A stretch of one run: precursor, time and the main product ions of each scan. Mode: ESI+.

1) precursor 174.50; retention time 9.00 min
Peak | Mass | RA
1 | 85.027 | 17.7
2 | 91.053 | 44.5
3 | 93.060 | 22.5
4 | 117.066 | 18.4
5 | 120.080 | 17.3
6 | 130.063 | 19.9
7 | 131.080 | 18.6
8 | 134.059 | 17.8
9 | 135.043 | 37.2
10 | 149.022 | 35.1
11 | 159.086 | 22.0
12 | 162.054 | 52.9
13 | 162.109 | 100.0
14 | 163.035 | 26.8

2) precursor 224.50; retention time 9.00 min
Peak | Mass | RA
1 | 118.065 | 58.0
2 | 130.064 | 77.0
3 | 146.060 | 57.4
4 | 147.077 | 36.1
5 | 149.022 | 92.5
6 | 160.072 | 51.3
7 | 165.056 | 64.5
8 | 179.070 | 75.8
9 | 188.070 | 91.4
10 | 193.085 | 100.0
11 | 201.048 | 39.5
12 | 205.160 | 74.8
13 | 206.078 | 49.8
14 | 219.055 | 63.1

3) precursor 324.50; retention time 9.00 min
Peak | Mass | RA
1 | 85.030 | 34.4
2 | 89.061 | 37.0
3 | 133.087 | 49.7
4 | 177.113 | 33.3
5 | 180.104 | 38.1
6 | 197.930 | 35.2
7 | 241.099 | 26.4
8 | 255.113 | 34.4
9 | 256.101 | 29.0
10 | 283.114 | 61.1
11 | 301.138 | 100.0
12 | 304.211 | 73.2
13 | 313.170 | 36.1
14 | 319.130 | 34.4

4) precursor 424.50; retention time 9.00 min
Peak | Mass | RA
1 | 89.058 | 58.2
2 | 133.084 | 97.7
3 | 177.109 | 35.3
4 | 307.168 | 21.0
5 | 400.234 | 23.9
6 | 404.233 | 91.3
7 | 404.735 | 40.1
8 | 405.167 | 17.8
9 | 407.198 | 31.5
10 | 412.743 | 100.0
11 | 413.246 | 64.7
12 | 414.259 | 23.9
13 | 415.244 | 18.6
14 | 421.250 | 67.7

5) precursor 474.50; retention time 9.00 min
Peak | Mass | RA
1 | 89.058 | 33.1
2 | 133.085 | 45.2
3 | 221.086 | 32.5
4 | 341.017 | 93.5
5 | 343.017 | 31.8
6 | 429.094 | 39.0
7 | 431.087 | 29.3
8 | 443.284 | 100.0
9 | 445.119 | 95.2
10 | 446.122 | 46.7
11 | 455.248 | 30.6
12 | 458.286 | 31.9
13 | 460.308 | 38.5
14 | 465.266 | 96.3

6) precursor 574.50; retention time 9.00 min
Peak | Mass | RA
1 | 89.060 | 50.4
2 | 133.086 | 79.9
3 | 239.151 | 33.9
4 | 542.284 | 44.0
5 | 545.319 | 72.9
6 | 553.825 | 100.0
7 | 554.330 | 47.6
8 | 561.257 | 36.8
9 | 562.344 | 71.7
10 | 562.851 | 36.1
11 | 564.356 | 65.6
12 | 565.329 | 47.0
13 | 567.332 | 45.6
14 | 569.304 | 56.2

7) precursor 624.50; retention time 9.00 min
Peak | Mass | RA
1 | 133.086 | 27.4
2 | 355.066 | 80.0
3 | 604.354 | 55.8
4 | 605.353 | 26.3
5 | 606.335 | 36.2
6 | 608.384 | 80.9
7 | 609.316 | 28.6
8 | 609.390 | 37.0
9 | 610.174 | 100.0
10 | 611.187 | 68.6
11 | 611.306 | 28.3
12 | 612.179 | 41.3
13 | 613.179 | 27.9
14 | 613.342 | 59.0

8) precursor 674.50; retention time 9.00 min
Peak | Mass | RA
1 | 120.082 | 95.2
2 | 177.092 | 31.7
3 | 253.121 | 91.3
4 | 382.174 | 23.0
5 | 497.203 | 26.9
6 | 610.748 | 50.5
7 | 611.248 | 64.0
8 | 652.410 | 33.6
9 | 654.261 | 31.8
10 | 654.762 | 22.5
11 | 655.257 | 24.3
12 | 663.268 | 96.7
13 | 663.769 | 100.0
14 | 664.274 | 46.7

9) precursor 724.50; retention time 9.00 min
Peak | Mass | RA
1 | 177.087 | 16.5
2 | 698.786 | 26.5
3 | 699.284 | 23.6
4 | 699.787 | 11.4
5 | 701.392 | 23.7
6 | 702.393 | 9.6
7 | 709.773 | 9.1
8 | 713.330 | 18.8
9 | 717.364 | 100.0
10 | 717.760 | 15.6
11 | 718.366 | 36.1
12 | 719.379 | 22.9
13 | 720.386 | 10.1
14 | 720.764 | 7.3

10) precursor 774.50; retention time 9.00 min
Peak | Mass | RA
1 | 752.469 | 3.3
2 | 757.364 | 20.5
3 | 758.367 | 7.9
4 | 759.373 | 3.6
5 | 761.395 | 100.0
6 | 762.400 | 34.8
7 | 763.408 | 21.6
8 | 764.408 | 9.5
9 | 765.431 | 4.5
10 | 770.231 | 3.1

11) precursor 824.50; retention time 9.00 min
Peak | Mass | RA
1 | 797.491 | 5.3
2 | 797.996 | 6.0
3 | 801.387 | 100.0
4 | 802.391 | 43.2
5 | 803.396 | 23.1
6 | 803.486 | 5.8
7 | 804.396 | 6.4
8 | 807.466 | 23.0
9 | 808.475 | 19.4
10 | 809.476 | 5.5
11 | 813.479 | 5.4
12 | 814.231 | 7.2
13 | 819.482 | 5.7
14 | 821.504 | 6.2

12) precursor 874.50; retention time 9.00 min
Peak | Mass | RA
1 | 853.020 | 39.6
2 | 853.269 | 80.3
3 | 853.520 | 61.6
4 | 853.774 | 56.8
5 | 854.024 | 37.2
6 | 857.324 | 100.0
7 | 858.329 | 44.1
8 | 859.375 | 38.5
9 | 862.497 | 39.0
10 | 863.524 | 42.6
11 | 864.518 | 36.2
12 | 868.483 | 59.5
13 | 869.505 | 43.2
14 | 872.530 | 55.0

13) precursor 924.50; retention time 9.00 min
Peak | Mass | RA
1 | 900.543 | 80.4
2 | 904.543 | 100.0
3 | 905.542 | 83.0
4 | 908.808 | 94.1
5 | 909.218 | 77.2
6 | 909.554 | 82.9
7 | 910.223 | 73.5
8 | 912.541 | 79.4
9 | 913.542 | 99.3
10 | 914.561 | 90.8
11 | 915.231 | 84.0
12 | 915.547 | 84.7
13 | 918.542 | 74.8
14 | 919.555 | 91.7

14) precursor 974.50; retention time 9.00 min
Peak | Mass | RA
1 | 951.453 | 17.8
2 | 951.914 | 22.6
3 | 952.255 | 20.2
4 | 952.578 | 30.4
5 | 952.913 | 23.2
6 | 956.568 | 18.1
7 | 957.570 | 24.5
8 | 958.286 | 19.1
9 | 960.260 | 18.2
10 | 960.567 | 18.2
11 | 961.609 | 17.3
12 | 966.578 | 17.9
13 | 971.373 | 100.0
14 | 972.365 | 81.2

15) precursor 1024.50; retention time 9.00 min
Peak | Mass | RA
1 | 988.945 | 51.5
2 | 989.599 | 67.0
3 | 1001.582 | 56.8
4 | 1006.275 | 56.9
5 | 1009.332 | 51.3
6 | 1011.287 | 60.9
7 | 1011.955 | 80.4
8 | 1014.508 | 74.7
9 | 1015.008 | 57.2
10 | 1018.610 | 100.0
11 | 1019.608 | 58.3
12 | 1020.628 | 98.1
13 | 1021.632 | 60.2
14 | 1022.597 | 53.4

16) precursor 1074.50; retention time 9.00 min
Peak | Mass | RA
1 | 1053.009 | 28.0
2 | 1053.265 | 24.3
3 | 1053.495 | 34.0
4 | 1062.630 | 72.8
5 | 1062.992 | 18.2
6 | 1063.284 | 24.1
7 | 1063.527 | 23.6
8 | 1063.634 | 43.4
9 | 1064.005 | 27.1
10 | 1067.584 | 100.0
11 | 1068.579 | 73.7
12 | 1069.585 | 19.8
13 | 1071.404 | 58.8
14 | 1072.431 | 40.0

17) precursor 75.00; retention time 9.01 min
Peak | Mass | RA
1 | 53.004 | 11.7
2 | 58.065 | 11.3
3 | 59.051 | 100.0
4 | 60.050 | 14.0
5 | 61.038 | 22.9
6 | 69.046 | 18.7
7 | 70.066 | 9.0
8 | 72.044 | 3.3
9 | 72.082 | 9.1

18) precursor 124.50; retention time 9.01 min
Peak | Mass | RA
1 | 58.064 | 70.4
2 | 59.048 | 22.9
3 | 59.071 | 18.3
4 | 65.036 | 10.6
5 | 70.064 | 11.2
6 | 72.080 | 10.4
7 | 73.064 | 12.5
8 | 77.037 | 7.0
9 | 91.053 | 7.4
10 | 108.079 | 8.5
11 | 114.088 | 6.9
12 | 118.085 | 100.0
13 | 119.088 | 9.3
14 | 121.027 | 8.2

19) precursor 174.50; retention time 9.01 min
Peak | Mass | RA
1 | 70.064 | 20.9
2 | 79.054 | 16.1
3 | 91.054 | 46.2
4 | 103.038 | 18.4
5 | 105.067 | 20.0
6 | 120.079 | 17.6
7 | 130.066 | 16.8
8 | 134.061 | 17.1
9 | 135.044 | 38.6
10 | 149.024 | 42.8
11 | 158.094 | 18.9
12 | 162.054 | 100.0
13 | 162.112 | 75.8
14 | 163.040 | 38.5

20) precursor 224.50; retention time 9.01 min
Peak | Mass | RA
1 | 118.065 | 63.7
2 | 130.066 | 81.7
3 | 131.073 | 32.8
4 | 149.023 | 100.0
5 | 160.076 | 37.9
6 | 165.054 | 61.4
7 | 179.071 | 70.9
8 | 188.071 | 81.9
9 | 193.087 | 67.2
10 | 201.047 | 36.6
11 | 205.163 | 46.4
12 | 206.083 | 74.8
13 | 219.060 | 93.9
14 | 221.085 | 32.9

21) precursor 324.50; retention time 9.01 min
Peak | Mass | RA
1 | 59.060 | 36.6
2 | 85.029 | 49.0
3 | 133.087 | 35.2
4 | 180.099 | 57.4
5 | 181.103 | 33.7
6 | 241.096 | 39.0
7 | 256.102 | 35.7
8 | 283.109 | 41.4
9 | 284.110 | 34.1
10 | 301.137 | 100.0
11 | 302.120 | 35.2
12 | 303.170 | 32.5
13 | 304.210 | 63.3
14 | 317.119 | 58.0

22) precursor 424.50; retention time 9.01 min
Peak | Mass | RA
1 | 89.061 | 59.0
2 | 133.086 | 76.2
3 | 177.113 | 32.9
4 | 303.170 | 22.6
5 | 305.160 | 21.1
6 | 399.256 | 21.2
7 | 404.232 | 86.8
8 | 404.734 | 32.5
9 | 405.234 | 25.2
10 | 407.207 | 25.8
11 | 409.192 | 25.8
12 | 412.746 | 100.0
13 | 413.251 | 62.1
14 | 421.255 | 53.8

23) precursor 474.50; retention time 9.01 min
Peak | Mass | RA
1 | 89.059 | 25.9
2 | 133.087 | 49.5
3 | 147.065 | 22.9
4 | 177.112 | 25.9
5 | 281.055 | 25.2
6 | 341.018 | 48.0
7 | 429.092 | 49.7
8 | 443.285 | 78.7
9 | 445.118 | 91.7
10 | 446.122 | 33.9
11 | 447.124 | 33.5
12 | 457.272 | 25.7
13 | 459.278 | 22.3
14 | 465.269 | 100.0

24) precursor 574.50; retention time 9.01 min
Peak | Mass | RA
1 | 89.060 | 44.6
2 | 133.086 | 75.9
3 | 177.112 | 42.2
4 | 283.177 | 27.9
5 | 545.316 | 81.4
6 | 545.816 | 37.9
7 | 553.830 | 98.5
8 | 554.333 | 64.9
9 | 560.315 | 33.3
10 | 562.341 | 100.0
11 | 562.840 | 43.2
12 | 564.343 | 95.3
13 | 567.328 | 41.7
14 | 569.310 | 45.5

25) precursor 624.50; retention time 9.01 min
Peak | Mass | RA
1 | 133.085 | 24.5
2 | 355.070 | 56.7
3 | 356.071 | 29.6
4 | 604.349 | 43.5
5 | 605.358 | 29.8
6 | 606.355 | 27.0
7 | 608.374 | 77.0
8 | 610.180 | 100.0
9 | 611.183 | 72.1
10 | 611.296 | 27.3
11 | 612.178 | 46.6
12 | 613.181 | 27.2
13 | 613.329 | 52.5
14 | 614.361 | 38.5

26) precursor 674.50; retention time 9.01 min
Peak | Mass | RA
1 | 120.081 | 100.0
2 | 177.089 | 69.2
3 | 253.121 | 78.0
4 | 324.157 | 33.3
5 | 382.174 | 25.2
6 | 497.204 | 32.8
7 | 610.749 | 55.4
8 | 611.245 | 62.9
9 | 652.408 | 30.0
10 | 654.264 | 44.1
11 | 654.764 | 47.6
12 | 663.269 | 81.4
13 | 663.768 | 74.8
14 | 664.269 | 42.0

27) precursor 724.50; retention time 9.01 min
Peak | Mass | RA
1 | 177.088 | 38.6
2 | 324.156 | 15.9
3 | 698.787 | 57.8
4 | 699.288 | 45.3
5 | 699.789 | 22.6
6 | 701.392 | 20.6
7 | 709.776 | 25.3
8 | 710.277 | 22.7
9 | 713.331 | 18.8
10 | 717.367 | 100.0
11 | 717.764 | 37.5
12 | 718.372 | 34.7
13 | 719.387 | 24.6
14 | 720.770 | 20.0

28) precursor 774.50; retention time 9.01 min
Peak | Mass | RA
1 | 757.364 | 20.3
2 | 758.367 | 9.5
3 | 759.371 | 5.3
4 | 761.396 | 100.0
5 | 762.399 | 37.8
6 | 763.403 | 22.9
7 | 764.401 | 9.9
8 | 765.447 | 3.7
9 | 770.222 | 3.1
10 | 770.481 | 3.4

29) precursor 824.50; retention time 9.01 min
Peak | Mass | RA
1 | 797.485 | 5.6
2 | 797.994 | 4.9
3 | 801.387 | 100.0
4 | 802.391 | 38.1
5 | 803.242 | 5.8
6 | 803.387 | 20.1
7 | 804.386 | 7.8
8 | 805.413 | 29.7
9 | 806.422 | 13.2
10 | 807.459 | 23.7
11 | 808.475 | 13.1
12 | 816.495 | 5.6
13 | 821.496 | 6.6
14 | 822.495 | 4.7

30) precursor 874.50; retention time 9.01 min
Peak | Mass | RA
1 | 852.510 | 34.7
2 | 852.776 | 41.2
3 | 853.030 | 50.1
4 | 853.269 | 77.3
5 | 853.525 | 82.6
6 | 853.780 | 67.4
7 | 857.317 | 100.0
8 | 858.327 | 64.0
9 | 863.015 | 34.0
10 | 863.517 | 59.4
11 | 868.782 | 35.0
12 | 870.528 | 38.2
13 | 872.534 | 45.8
14 | 872.868 | 33.7

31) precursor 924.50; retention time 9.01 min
Peak | Mass | RA
1 | 901.538 | 75.9
2 | 902.544 | 68.7
3 | 905.254 | 67.8
4 | 905.551 | 70.7
5 | 908.809 | 79.0
6 | 909.554 | 100.0
7 | 910.226 | 79.8
8 | 910.556 | 76.4
9 | 912.533 | 91.4
10 | 913.543 | 94.0
11 | 914.551 | 89.3
12 | 915.228 | 66.6
13 | 915.561 | 98.4
14 | 915.905 | 65.4

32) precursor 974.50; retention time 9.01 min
Peak | Mass | RA
1 | 946.920 | 25.8
2 | 951.469 | 26.4
3 | 951.916 | 30.7
4 | 952.246 | 39.2
5 | 952.588 | 34.7
6 | 952.909 | 22.2
7 | 956.567 | 29.5
8 | 957.569 | 38.1
9 | 958.539 | 28.4
10 | 959.571 | 24.3
11 | 964.453 | 29.8
12 | 964.574 | 22.7
13 | 971.370 | 100.0
14 | 972.360 | 91.0

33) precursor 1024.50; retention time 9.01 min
Peak | Mass | RA
1 | 988.933 | 62.3
2 | 989.280 | 61.3
3 | 989.607 | 72.0
4 | 990.285 | 54.2
5 | 994.281 | 52.5
6 | 1000.574 | 56.6
7 | 1001.587 | 64.5
8 | 1006.938 | 66.5
9 | 1012.603 | 59.8
10 | 1015.002 | 57.0
11 | 1018.594 | 100.0
12 | 1019.600 | 61.2
13 | 1020.621 | 78.1
14 | 1021.291 | 52.3

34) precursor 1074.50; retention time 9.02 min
Peak | Mass | RA
1 | 1053.006 | 18.9
2 | 1053.257 | 22.4
3 | 1053.504 | 27.0
4 | 1062.613 | 55.5
5 | 1063.275 | 18.5
6 | 1063.522 | 17.8
7 | 1063.631 | 41.5
8 | 1063.773 | 17.5
9 | 1063.994 | 21.5
10 | 1067.566 | 100.0
11 | 1068.573 | 58.6
12 | 1069.584 | 27.0
13 | 1071.429 | 45.2
14 | 1072.434 | 26.7

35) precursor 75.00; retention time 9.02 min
Peak | Mass | RA
1 | 51.020 | 4.5
2 | 53.000 | 14.6
3 | 53.036 | 3.8
4 | 54.038 | 3.1
5 | 58.040 | 3.2
6 | 58.067 | 7.0
7 | 59.051 | 100.0
8 | 60.042 | 7.4
9 | 60.080 | 7.4
10 | 61.038 | 19.0
11 | 69.044 | 12.8
12 | 70.064 | 9.7
13 | 72.080 | 9.0
14 | 73.071 | 5.4

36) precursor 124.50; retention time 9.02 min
Peak | Mass | RA
1 | 58.064 | 90.3
2 | 59.048 | 22.3
3 | 59.071 | 29.4
4 | 65.038 | 16.4
5 | 70.064 | 20.1
6 | 73.063 | 16.6
7 | 77.035 | 10.9
8 | 84.077 | 11.0
9 | 91.050 | 12.2
10 | 107.070 | 13.2
11 | 116.069 | 12.2
12 | 118.084 | 100.0
13 | 119.087 | 15.5
14 | 121.028 | 15.0

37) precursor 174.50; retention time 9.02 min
Peak | Mass | RA
1 | 91.052 | 47.8
2 | 103.041 | 22.1
3 | 107.082 | 18.8
4 | 117.062 | 29.9
5 | 133.062 | 19.5
6 | 134.059 | 25.2
7 | 135.041 | 25.8
8 | 135.103 | 22.5
9 | 149.022 | 36.7
10 | 152.063 | 18.4
11 | 158.089 | 19.4
12 | 162.053 | 100.0
13 | 162.111 | 90.3
14 | 163.046 | 31.2

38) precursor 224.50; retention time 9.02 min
Peak | Mass | RA
1 | 118.066 | 93.3
2 | 130.067 | 100.0
3 | 131.070 | 32.7
4 | 144.081 | 37.0
5 | 146.061 | 47.9
6 | 149.025 | 57.2
7 | 160.075 | 50.6
8 | 165.057 | 36.1
9 | 179.072 | 75.8
10 | 188.072 | 64.9
11 | 193.087 | 70.9
12 | 205.162 | 48.1
13 | 206.083 | 85.5
14 | 219.057 | 69.2

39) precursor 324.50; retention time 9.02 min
Peak | Mass | RA
1 | 133.084 | 43.4
2 | 180.101 | 67.2
3 | 241.098 | 45.7
4 | 283.107 | 36.4
5 | 284.097 | 26.9
6 | 301.127 | 100.0
7 | 302.122 | 30.1
8 | 303.106 | 32.3
9 | 304.204 | 40.0
10 | 309.080 | 28.2
11 | 313.113 | 26.8
12 | 317.115 | 33.9
13 | 319.143 | 34.7
14 | 320.117 | 28.7

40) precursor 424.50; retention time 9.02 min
Peak | Mass | RA
1 | 89.060 | 65.9
2 | 133.086 | 100.0
3 | 177.111 | 58.5
4 | 303.174 | 43.8
5 | 392.751 | 25.9
6 | 393.247 | 38.0
7 | 404.230 | 86.1
8 | 404.734 | 26.5
9 | 407.221 | 28.4
10 | 412.745 | 84.3
11 | 413.242 | 72.2
12 | 414.253 | 29.6
13 | 419.209 | 24.6
14 | 421.254 | 60.5

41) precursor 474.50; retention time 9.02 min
Peak | Mass | RA
1 | 133.086 | 34.4
2 | 221.083 | 23.3
3 | 281.051 | 22.1
4 | 341.018 | 54.6
5 | 429.088 | 33.5
6 | 443.284 | 65.8
7 | 445.119 | 51.3
8 | 446.124 | 34.9
9 | 453.197 | 28.4
10 | 457.267 | 21.4
11 | 459.185 | 22.9
12 | 460.297 | 29.0
13 | 465.265 | 100.0
14 | 466.276 | 30.7

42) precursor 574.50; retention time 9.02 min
Peak | Mass | RA
1 | 89.059 | 44.0
2 | 133.085 | 85.6
3 | 177.109 | 38.9
4 | 239.149 | 29.2
5 | 545.312 | 80.2
6 | 545.818 | 56.5
7 | 553.825 | 100.0
8 | 554.329 | 58.5
9 | 562.337 | 77.0
10 | 562.836 | 40.3
11 | 563.340 | 33.0
12 | 564.290 | 27.4
13 | 564.354 | 47.5
14 | 569.306 | 26.3

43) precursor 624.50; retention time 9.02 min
Peak | Mass | RA
1 | 133.084 | 29.1
2 | 355.068 | 70.0
3 | 356.072 | 26.0
4 | 591.354 | 26.3
5 | 604.360 | 36.1
6 | 606.355 | 36.6
7 | 607.375 | 24.9
8 | 608.381 | 68.2
9 | 609.314 | 28.5
10 | 610.182 | 100.0
11 | 611.184 | 74.6
12 | 611.299 | 21.4
13 | 612.181 | 32.7
14 | 613.341 | 50.1

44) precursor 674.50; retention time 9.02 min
Peak | Mass | RA
1 | 120.081 | 97.1
2 | 177.089 | 100.0
3 | 253.120 | 60.5
4 | 324.159 | 50.7
5 | 382.174 | 33.0
6 | 497.202 | 44.4
7 | 610.749 | 37.2
8 | 611.246 | 68.4
9 | 652.410 | 26.6
10 | 654.264 | 52.7
11 | 654.765 | 42.7
12 | 663.267 | 83.3
13 | 663.771 | 63.5
14 | 664.270 | 34.0

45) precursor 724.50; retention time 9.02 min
Peak | Mass | RA
1 | 120.081 | 28.6
2 | 177.088 | 75.2
3 | 324.156 | 37.9
4 | 654.262 | 25.5
5 | 698.784 | 100.0
6 | 699.285 | 97.3
7 | 699.788 | 60.1
8 | 709.776 | 49.7
9 | 710.278 | 39.4
10 | 717.370 | 93.4
11 | 717.765 | 44.9
12 | 718.263 | 29.8
13 | 718.372 | 32.0
14 | 720.769 | 37.8

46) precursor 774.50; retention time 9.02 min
Peak | Mass | RA
1 | 757.364 | 19.4
2 | 758.368 | 7.7
3 | 759.223 | 3.6
4 | 759.369 | 5.4
5 | 761.395 | 100.0
6 | 762.401 | 39.9
7 | 763.406 | 22.6
8 | 764.410 | 10.1
9 | 766.472 | 3.9
10 | 767.465 | 5.2
11 | 768.461 | 3.4
12 | 769.721 | 4.9
13 | 769.978 | 3.5
14 | 770.230 | 5.1

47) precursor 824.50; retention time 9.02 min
Peak | Mass | RA
1 | 797.741 | 5.9
2 | 797.982 | 6.6
3 | 801.383 | 100.0
4 | 802.389 | 41.3
5 | 803.389 | 22.1
6 | 803.484 | 6.2
7 | 804.379 | 6.1
8 | 804.471 | 5.3
9 | 805.416 | 98.3
10 | 806.417 | 40.3
11 | 807.445 | 33.6
12 | 808.457 | 15.4
13 | 821.504 | 5.6
14 | 821.758 | 6.2

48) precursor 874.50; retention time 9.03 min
Peak | Mass | RA
1 | 852.518 | 59.2
2 | 853.031 | 38.8
3 | 853.277 | 85.5
4 | 853.526 | 88.1
5 | 853.777 | 67.1
6 | 854.501 | 38.9
7 | 857.325 | 100.0
8 | 858.313 | 63.7
9 | 859.373 | 56.7
10 | 859.518 | 38.1
11 | 863.541 | 52.8
12 | 868.510 | 50.7
13 | 868.779 | 39.3
14 | 872.526 | 49.4

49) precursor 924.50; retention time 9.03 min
Peak | Mass | RA
1 | 904.552 | 50.0
2 | 907.432 | 56.3
3 | 908.303 | 54.7
4 | 908.556 | 52.5
5 | 909.558 | 82.5
6 | 912.542 | 100.0
7 | 913.560 | 91.3
8 | 914.554 | 55.8
9 | 915.245 | 73.6
10 | 915.561 | 94.4
11 | 918.550 | 72.9
12 | 919.558 | 61.3
13 | 919.898 | 49.7
14 | 920.227 | 52.0

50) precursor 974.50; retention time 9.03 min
Peak | Mass | RA
1 | 951.507 | 29.4
2 | 951.922 | 25.7
3 | 952.255 | 34.0
4 | 952.583 | 26.6
5 | 952.923 | 24.4
6 | 953.576 | 24.5
7 | 956.561 | 25.7
8 | 957.561 | 25.8
9 | 961.932 | 27.1
10 | 964.450 | 22.1
11 | 965.477 | 24.1
12 | 968.076 | 24.7
13 | 971.375 | 91.7
14 | 972.361 | 100.0

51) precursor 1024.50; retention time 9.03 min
Peak | Mass | RA
1 | 1001.553 | 42.4
2 | 1003.585 | 45.6
3 | 1010.319 | 34.9
4 | 1014.502 | 40.4
5 | 1015.386 | 35.7
6 | 1015.524 | 44.3
7 | 1015.596 | 34.9
8 | 1016.587 | 44.3
9 | 1018.597 | 100.0
10 | 1019.608 | 57.0
11 | 1020.279 | 35.9
12 | 1020.606 | 41.3
13 | 1021.299 | 59.8
14 | 1021.605 | 38.8

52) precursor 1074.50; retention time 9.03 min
Peak | Mass | RA
1 | 1053.261 | 33.4
2 | 1053.510 | 36.3
3 | 1062.620 | 69.4
4 | 1063.022 | 19.2
5 | 1063.287 | 33.1
6 | 1063.630 | 34.8
7 | 1064.006 | 27.5
8 | 1064.627 | 20.6
9 | 1067.571 | 100.0
10 | 1068.605 | 39.6
11 | 1069.584 | 18.9
12 | 1070.601 | 24.2
13 | 1071.430 | 46.3
14 | 1072.425 | 40.6

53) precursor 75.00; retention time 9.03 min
Peak | Mass | RA
1 | 53.002 | 10.7
2 | 53.036 | 4.7
3 | 55.051 | 5.1
4 | 58.025 | 3.2
5 | 59.050 | 100.0
6 | 60.046 | 9.0
7 | 60.079 | 13.6
8 | 61.029 | 11.1
9 | 66.040 | 3.0
10 | 69.044 | 11.0
11 | 72.077 | 5.4

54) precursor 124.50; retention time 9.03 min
Peak | Mass | RA
1 | 58.064 | 67.5
2 | 59.049 | 14.2
3 | 59.072 | 19.3
4 | 65.037 | 16.6
5 | 70.064 | 14.5
6 | 72.080 | 9.0
7 | 73.065 | 17.3
8 | 84.079 | 7.8
9 | 91.054 | 8.1
10 | 116.070 | 7.5
11 | 118.086 | 100.0
12 | 119.088 | 9.2
13 | 121.032 | 7.9
14 | 122.090 | 9.9

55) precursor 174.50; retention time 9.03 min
Peak | Mass | RA
1 | 55.055 | 48.9
2 | 65.039 | 41.4
3 | 70.067 | 60.1
4 | 77.040 | 66.6
5 | 91.055 | 100.0
6 | 103.045 | 57.0
7 | 107.051 | 41.4
8 | 120.082 | 40.2
9 | 130.067 | 77.6
10 | 134.061 | 42.6
11 | 135.046 | 69.1
12 | 149.024 | 54.2
13 | 162.057 | 95.0
14 | 162.113 | 88.0

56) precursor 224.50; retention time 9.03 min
Peak | Mass | RA
1 | 118.065 | 75.6
2 | 130.064 | 94.1
3 | 141.008 | 26.9
4 | 146.059 | 51.6
5 | 149.023 | 67.6
6 | 160.075 | 53.3
7 | 170.060 | 43.6
8 | 179.069 | 50.8
9 | 188.070 | 80.8
10 | 193.084 | 56.0
11 | 201.045 | 31.0
12 | 205.159 | 73.0
13 | 206.081 | 100.0
14 | 219.058 | 54.6

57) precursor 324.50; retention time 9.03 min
Peak | Mass | RA
1 | 85.029 | 28.3
2 | 120.081 | 31.9
3 | 133.086 | 23.9
4 | 180.101 | 54.2
5 | 241.096 | 49.0
6 | 283.108 | 45.6
7 | 301.126 | 100.0
8 | 302.100 | 30.0
9 | 303.164 | 27.5
10 | 304.208 | 55.9
11 | 313.153 | 34.0
12 | 317.112 | 28.1
13 | 319.129 | 29.0
14 | 321.132 | 35.4

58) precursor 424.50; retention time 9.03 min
Peak | Mass | RA
1 | 89.060 | 65.9
2 | 133.086 | 100.0
3 | 177.112 | 58.5
4 | 180.103 | 26.3
5 | 303.175 | 32.7
6 | 384.239 | 51.5
7 | 392.748 | 42.7
8 | 393.247 | 27.4
9 | 401.264 | 26.4
10 | 404.236 | 49.9
11 | 412.746 | 57.1
12 | 413.247 | 38.2
13 | 415.252 | 28.5
14 | 421.256 | 29.6

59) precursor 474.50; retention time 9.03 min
Peak | Mass | RA
1 | 89.058 | 33.6
2 | 133.084 | 46.8
3 | 341.014 | 74.6
4 | 429.086 | 43.8
5 | 430.089 | 23.3
6 | 443.282 | 80.6
7 | 445.120 | 44.6
8 | 446.122 | 24.6
9 | 453.202 | 28.8
10 | 457.266 | 31.6
11 | 460.303 | 27.7
12 | 461.161 | 24.5
13 | 465.266 | 100.0
14 | 466.265 | 31.0

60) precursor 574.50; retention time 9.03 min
Peak | Mass | RA
1 | 89.060 | 30.9
2 | 133.086 | 54.3
3 | 177.113 | 29.3
4 | 545.319 | 81.0
5 | 545.817 | 52.5
6 | 553.830 | 100.0
7 | 554.326 | 73.0
8 | 554.834 | 22.7
9 | 562.344 | 82.7
10 | 562.843 | 57.3
11 | 564.297 | 30.7
12 | 564.352 | 23.1
13 | 567.323 | 29.9
14 | 569.311 | 27.4

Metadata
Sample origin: Homo sapiens
MS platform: TripleTOF 5600+
Study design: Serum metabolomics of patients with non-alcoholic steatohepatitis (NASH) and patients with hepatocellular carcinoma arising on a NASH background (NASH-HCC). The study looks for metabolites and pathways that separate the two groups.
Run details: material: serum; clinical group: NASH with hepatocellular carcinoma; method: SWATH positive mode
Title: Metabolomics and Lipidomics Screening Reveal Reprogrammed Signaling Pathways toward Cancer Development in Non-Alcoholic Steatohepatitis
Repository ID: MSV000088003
